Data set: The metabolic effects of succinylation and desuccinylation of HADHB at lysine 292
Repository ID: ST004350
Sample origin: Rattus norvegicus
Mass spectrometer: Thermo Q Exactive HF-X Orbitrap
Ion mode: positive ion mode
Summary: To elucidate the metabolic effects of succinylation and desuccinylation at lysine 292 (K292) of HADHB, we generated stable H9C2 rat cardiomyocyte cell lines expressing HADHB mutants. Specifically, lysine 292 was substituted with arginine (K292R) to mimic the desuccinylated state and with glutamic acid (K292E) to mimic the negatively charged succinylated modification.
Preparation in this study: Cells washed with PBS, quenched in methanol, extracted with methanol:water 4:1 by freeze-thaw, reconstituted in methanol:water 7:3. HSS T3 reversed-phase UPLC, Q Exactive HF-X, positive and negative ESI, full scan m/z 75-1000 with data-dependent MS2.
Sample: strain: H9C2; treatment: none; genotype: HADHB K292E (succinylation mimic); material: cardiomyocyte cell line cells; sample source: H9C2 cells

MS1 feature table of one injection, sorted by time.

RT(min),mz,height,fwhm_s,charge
1.94,235.8098,1.3e6,5,-
1.94,285.5196,9.6e5,5,-
1.94,214.6471,9.5e5,10,-
1.94,242.1863,8.3e5,8,-
1.95,257.4094,2.2e6,8,-
1.95,312.6806,1.6e6,5,2
1.95,231.2069,1.4e6,8,-
1.95,291.6840,1.1e6,5,-
1.95,244.1591,9.4e5,6,-
1.95,380.8750,8.4e5,4,-
1.96,534.6166,3.7e6,5,3
1.96,412.7139,2.7e6,4,-
1.96,688.1538,1.3e6,9,-
1.96,188.0983,9.7e5,8,-
1.96,340.0628,8.3e5,20,-
1.98,434.2217,8.3e6,4,2
1.98,434.4732,8.2e6,5,-
1.98,196.0969,7.0e6,6,-
1.98,146.1172,6.6e6,8,-
1.98,412.4655,2.6e6,4,2
1.98,578.6285,2.4e6,4,3
1.98,258.0740,2.1e6,8,-
1.98,220.1427,2.1e6,8,-
1.98,434.9740,1.4e6,6,-
1.98,357.0975,1.1e6,10,-
1.98,310.1129,9.8e5,23,-
1.99,461.2105,4.2e6,8,-
1.99,354.0779,2.8e6,11,-
1.99,230.6415,2.3e6,7,-
1.99,294.6653,1.9e6,5,-
1.99,170.5622,1.8e6,9,-
1.99,296.1764,1.5e6,4,-
1.99,416.8992,1.4e6,5,-
1.99,234.0799,1.2e6,12,-
1.99,135.0439,9.1e5,8,-
2.00,184.0971,5.4e6,9,-
2.00,264.0813,2.4e6,8,-
2.00,512.2668,2.3e6,6,2
2.00,339.0559,2.3e6,6,-
2.00,428.7464,1.6e6,4,-
2.00,610.1835,1.5e6,14,-
2.00,460.1923,1.5e6,4,-
2.00,282.1190,1.5e6,3,-
2.00,341.8448,1.4e6,4,-
2.00,289.8434,1.1e6,3,-
2.00,233.8290,1.1e6,7,-
2.00,529.2881,9.1e5,6,-
2.00,197.0792,8.5e5,17,-
2.01,194.1178,4.1e6,19,-
2.01,307.5155,3.1e6,4,3
2.01,233.0782,2.6e6,7,-
2.01,230.6428,2.5e6,8,-
2.01,212.1498,2.4e6,7,-
2.01,294.9150,1.7e6,4,-
2.01,244.8197,1.7e6,7,-
2.01,280.4100,1.1e6,5,-
2.01,481.2039,1.0e6,5,-
2.01,180.1364,1.0e6,7,-
2.01,221.6546,9.2e5,5,-
2.01,339.5132,8.5e5,3,-
2.03,232.1541,4.7e6,10,-
2.03,433.9000,2.7e6,4,-
2.03,224.6317,2.7e6,5,2
2.03,178.5490,2.6e6,8,-
2.03,158.0354,1.7e6,10,-
2.03,512.5208,1.6e6,5,-
2.03,173.1286,1.1e6,5,-
2.03,712.2870,1.0e6,4,-
2.03,362.0591,9.3e5,9,-
2.04,305.1826,4.1e6,5,3
2.04,194.0379,2.2e6,5,-
2.04,496.0153,1.6e6,6,-
2.05,392.2095,7.5e6,5,2
2.05,245.0959,2.1e6,12,-
2.05,496.2649,2.1e6,6,-
2.05,223.6340,2.1e6,5,-
2.05,247.1289,1.6e6,9,-
2.05,429.2430,1.1e6,7,-
2.05,271.1371,8.9e5,8,-
2.05,319.7026,8.3e5,3,-
2.07,206.1328,3.7e6,5,3
2.07,351.1992,1.7e6,6,-
2.07,282.1466,1.0e6,5,-
2.07,508.2811,1.0e6,4,-
2.07,343.1980,1.0e6,5,-
2.07,289.6555,9.5e5,3,-
2.08,307.1716,2.1e6,5,3
2.08,389.7327,1.4e6,5,-
2.08,111.5224,1.0e6,35,-
2.08,270.1930,1.0e6,6,-
2.08,321.1836,1.0e6,9,-
2.08,123.0404,8.6e5,15,-
2.09,260.1575,2.8e6,4,-
2.09,309.6634,2.2e6,6,-
2.09,543.1904,1.5e6,6,-
2.09,267.1461,1.1e6,3,-
2.09,308.2789,1.1e6,49,-
2.09,332.9316,1.0e6,7,-
2.09,444.2444,9.4e5,5,-
2.09,283.1746,8.3e5,7,-
